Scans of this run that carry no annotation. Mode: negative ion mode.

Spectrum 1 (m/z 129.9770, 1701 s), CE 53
strong (>30%): 61.988
weak (<5%): 121.219 105.188 103.377 71.714 67.444 58.514 53.922

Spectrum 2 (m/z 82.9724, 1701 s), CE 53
strong (>30%): 65.437

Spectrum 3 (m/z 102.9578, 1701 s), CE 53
strong (>30%): 96.916 93.047 91.992 91.988 86.973 67.970 61.988 60.071 60.019 51.006 50.009
medium (5-30%): 63.923 56.054

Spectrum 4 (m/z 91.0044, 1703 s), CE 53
strong (>30%): 87.382 65.987 54.575 54.138 52.749 52.681

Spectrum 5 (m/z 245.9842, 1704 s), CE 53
strong (>30%): 61.988

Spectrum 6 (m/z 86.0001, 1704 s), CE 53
strong (>30%): 86.000
medium (5-30%): 68.694 53.898 52.537

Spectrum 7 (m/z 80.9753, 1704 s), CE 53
strong (>30%): 52.926

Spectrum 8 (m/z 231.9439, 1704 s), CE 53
strong (>30%): 61.988
medium (5-30%): 99.927
weak (<5%): 198.977 186.092 146.967 115.922

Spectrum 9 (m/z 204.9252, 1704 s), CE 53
strong (>30%): 61.988
medium (5-30%): 119.948 91.992
weak (<5%): 150.060 130.049 122.153

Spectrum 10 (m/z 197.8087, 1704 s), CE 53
strong (>30%): 162.841 61.988
medium (5-30%): 197.810 160.844 91.990

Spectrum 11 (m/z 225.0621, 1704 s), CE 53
strong (>30%): 150.974 125.864 104.929 91.991 80.931 61.988

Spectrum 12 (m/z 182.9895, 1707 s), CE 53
strong (>30%): 68.996
medium (5-30%): 112.987

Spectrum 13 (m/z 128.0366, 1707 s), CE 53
strong (>30%): 128.037
medium (5-30%): 91.989 90.589 80.564 72.489 67.775 66.823 66.091 61.164 55.781

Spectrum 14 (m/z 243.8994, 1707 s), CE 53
strong (>30%): 61.988
weak (<5%): 174.089 98.864 81.876 70.015 53.987

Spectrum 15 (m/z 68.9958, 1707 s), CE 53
strong (>30%): 61.876 59.078 56.308 51.311 50.366

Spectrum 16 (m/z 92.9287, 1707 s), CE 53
strong (>30%): 92.929 65.999 65.015 63.989 58.090
medium (5-30%): 51.916

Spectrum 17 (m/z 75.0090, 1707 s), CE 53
strong (>30%): 75.009
medium (5-30%): 70.607 69.814 66.567

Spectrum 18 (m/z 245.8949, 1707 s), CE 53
strong (>30%): 61.988

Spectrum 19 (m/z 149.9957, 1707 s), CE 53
strong (>30%): 140.645 113.967 89.351 86.321 71.347 65.999 60.795 53.444 51.190 50.805

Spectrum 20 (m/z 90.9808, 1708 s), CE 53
strong (>30%): 80.565 79.784 74.665 71.269 67.443 65.347 60.587 56.858 56.787

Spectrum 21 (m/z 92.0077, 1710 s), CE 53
strong (>30%): 83.297 82.758 80.834 63.937 56.929 54.370

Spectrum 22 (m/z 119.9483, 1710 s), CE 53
strong (>30%): 61.988

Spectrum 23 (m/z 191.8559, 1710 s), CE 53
strong (>30%): 163.874 145.864 61.988
medium (5-30%): 113.892 91.990 77.012 66.010

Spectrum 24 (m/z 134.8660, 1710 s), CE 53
strong (>30%): 134.867 92.026 65.015
medium (5-30%): 111.038 91.992 89.025 66.010 52.063

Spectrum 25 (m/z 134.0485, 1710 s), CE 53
strong (>30%): 134.049 107.038
medium (5-30%): 128.886 92.027 50.050

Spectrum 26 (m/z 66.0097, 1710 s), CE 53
strong (>30%): 66.010

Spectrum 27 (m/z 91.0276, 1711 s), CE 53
strong (>30%): 86.512 86.407 70.841 67.138 61.026 51.223

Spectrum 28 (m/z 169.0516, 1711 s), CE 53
strong (>30%): 122.896 120.714 83.015 71.386 61.988 55.140 51.749

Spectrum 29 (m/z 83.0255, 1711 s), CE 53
strong (>30%): 83.025

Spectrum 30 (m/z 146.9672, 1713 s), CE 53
strong (>30%): 61.988

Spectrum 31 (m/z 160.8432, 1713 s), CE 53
strong (>30%): 160.843
weak (<5%): 108.951 91.994 91.989 51.978

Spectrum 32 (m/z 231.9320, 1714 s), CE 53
strong (>30%): 61.988
medium (5-30%): 99.927
weak (<5%): 101.968 91.992

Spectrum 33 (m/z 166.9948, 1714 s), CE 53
strong (>30%): 68.996
medium (5-30%): 142.045 90.230 63.450 52.884 50.180

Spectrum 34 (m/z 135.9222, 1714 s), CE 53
strong (>30%): 61.988
medium (5-30%): 113.853 112.896 80.137 70.856

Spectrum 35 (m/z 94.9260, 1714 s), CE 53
strong (>30%): 94.926 91.993 81.912 65.447 62.856 54.872

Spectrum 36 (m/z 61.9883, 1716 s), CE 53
strong (>30%): 61.988

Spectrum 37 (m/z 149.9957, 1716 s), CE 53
strong (>30%): 149.996 106.006
medium (5-30%): 114.066 111.198 89.398 80.729 67.347

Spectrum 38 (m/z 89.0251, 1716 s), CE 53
strong (>30%): 89.025
weak (<5%): 84.710 82.749 75.809 55.551

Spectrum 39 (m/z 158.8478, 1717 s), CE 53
strong (>30%): 158.848 134.180 129.928 83.066

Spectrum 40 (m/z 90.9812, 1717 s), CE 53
strong (>30%): 61.211 59.613 54.679

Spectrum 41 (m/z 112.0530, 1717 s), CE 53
strong (>30%): 112.053
medium (5-30%): 98.704 80.908 77.041 75.542 71.861 66.185 65.141

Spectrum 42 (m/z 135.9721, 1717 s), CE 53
strong (>30%): 61.988
medium (5-30%): 135.972 91.992 83.402 81.352 70.814 62.160 54.250

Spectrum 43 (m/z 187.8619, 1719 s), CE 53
strong (>30%): 159.880 141.870 61.988
medium (5-30%): 187.862

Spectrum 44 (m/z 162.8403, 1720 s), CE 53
strong (>30%): 162.841 61.988
weak (<5%): 146.192 135.112 91.991

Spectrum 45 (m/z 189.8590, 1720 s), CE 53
strong (>30%): 161.877 143.866 61.988
medium (5-30%): 189.859
weak (<5%): 91.992

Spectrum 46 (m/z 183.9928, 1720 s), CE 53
strong (>30%): 69.999 68.996
medium (5-30%): 113.990 112.987
weak (<5%): 57.976 53.932

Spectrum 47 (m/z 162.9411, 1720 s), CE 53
strong (>30%): 61.988
weak (<5%): 133.535 56.764 52.425

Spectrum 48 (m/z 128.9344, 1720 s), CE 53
strong (>30%): 84.944
medium (5-30%): 123.046 91.993 56.016

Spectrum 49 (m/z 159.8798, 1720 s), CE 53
strong (>30%): 141.869 91.991 61.988
medium (5-30%): 159.880 62.089

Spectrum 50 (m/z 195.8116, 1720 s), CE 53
strong (>30%): 160.843 61.988
medium (5-30%): 90.645 88.392 84.580 82.334 76.875 56.844

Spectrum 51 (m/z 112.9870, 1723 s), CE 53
strong (>30%): 68.996
weak (<5%): 112.987

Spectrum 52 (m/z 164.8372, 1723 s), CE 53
strong (>30%): 164.838
medium (5-30%): 66.011 64.063 61.988

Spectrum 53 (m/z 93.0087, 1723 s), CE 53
strong (>30%): 93.011 65.999 65.015
medium (5-30%): 78.933 77.924

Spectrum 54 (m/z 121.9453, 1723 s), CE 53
strong (>30%): 61.988
weak (<5%): 120.051 91.991 79.927 63.993 62.996 60.025

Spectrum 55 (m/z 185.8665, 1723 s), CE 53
strong (>30%): 157.884 139.874 61.988
medium (5-30%): 92.393

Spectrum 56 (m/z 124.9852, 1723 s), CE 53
strong (>30%): 61.988
weak (<5%): 92.226 91.990 56.236 54.377

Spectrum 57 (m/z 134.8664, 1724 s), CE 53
strong (>30%): 134.867 92.026 65.014
medium (5-30%): 91.995 91.989 66.010

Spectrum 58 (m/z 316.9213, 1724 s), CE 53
strong (>30%): 61.988
medium (5-30%): 171.856 127.111 91.990

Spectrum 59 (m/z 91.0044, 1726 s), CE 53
strong (>30%): 81.898 77.921 50.534

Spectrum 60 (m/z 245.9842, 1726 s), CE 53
strong (>30%): 61.988
weak (<5%): 91.992

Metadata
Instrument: Thermo Q Exactive Orbitrap
Preparation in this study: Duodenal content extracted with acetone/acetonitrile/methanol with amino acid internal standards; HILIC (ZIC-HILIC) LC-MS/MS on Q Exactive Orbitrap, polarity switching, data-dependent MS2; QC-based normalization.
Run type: pooled QC
This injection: material: Duodenum; sample source: Quality Control; treatment group: Quality Control; chromatography: HILIC; Merck SeQuant ZIC-HILIC (150 x 2.1 mm, 5 µm)
Dataset: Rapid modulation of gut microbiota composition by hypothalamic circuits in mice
